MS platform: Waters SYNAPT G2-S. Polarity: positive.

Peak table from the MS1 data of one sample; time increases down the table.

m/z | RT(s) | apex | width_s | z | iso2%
719.513 | 734 | 3.9e2 | 16 | - | -
696.574 | 734 | 2.8e2 | 11 | - | -
368.424 | 734 | 2.7e2 | 42 | - | -
884.753 | 734 | 2.7e2 | 6 | - | -
663.456 | 735 | 6.0e2 | 22 | 1 | -
734.530 | 735 | 4.3e2 | 10 | - | -
793.594 | 735 | 4.1e2 | 10 | - | -
522.388 | 735 | 3.6e2 | 7 | - | -
551.368 | 735 | 3.4e2 | 5 | - | -
621.453 | 735 | 2.8e2 | 4 | - | -
311.294 | 735 | 2.8e2 | 13 | - | -
689.489 | 736 | 4.4e2 | 11 | - | -
766.654 | 736 | 4.3e2 | 16 | - | -
817.652 | 736 | 4.0e2 | 7 | - | -
801.631 | 736 | 4.0e2 | 19 | - | -
388.394 | 736 | 3.7e2 | 21 | - | -
788.638 | 736 | 3.7e2 | 21 | - | -
787.675 | 736 | 3.6e2 | 30 | - | -
902.726 | 736 | 3.6e2 | 52 | - | -
872.716 | 736 | 3.5e2 | 22 | - | -
920.736 | 736 | 2.9e2 | 16 | - | -
451.174 | 736 | 2.8e2 | 4 | - | -
691.489 | 737 | 1.1e3 | 11 | 1 | 18
834.749 | 737 | 4.4e2 | 14 | - | -
851.786 | 737 | 4.2e2 | 26 | - | -
745.592 | 737 | 4.1e2 | 33 | - | -
133.064 | 737 | 3.2e2 | 35 | - | -
871.739 | 737 | 3.1e2 | 11 | - | -
715.487 | 737 | 2.9e2 | 9 | - | -
556.440 | 737 | 2.7e2 | 23 | - | -
789.638 | 738 | 7.7e2 | 30 | - | -
756.634 | 738 | 3.8e2 | 21 | - | -
675.520 | 738 | 3.3e2 | 8 | - | -
273.166 | 738 | 2.8e2 | 13 | - | -
570.453 | 738 | 2.8e2 | 7 | - | -
726.534 | 739 | 6.1e2 | 32 | - | -
876.790 | 739 | 4.4e2 | 12 | - | -
844.681 | 739 | 4.3e2 | 26 | - | -
717.502 | 739 | 4.3e2 | 19 | - | -
898.732 | 739 | 3.8e2 | 24 | - | -
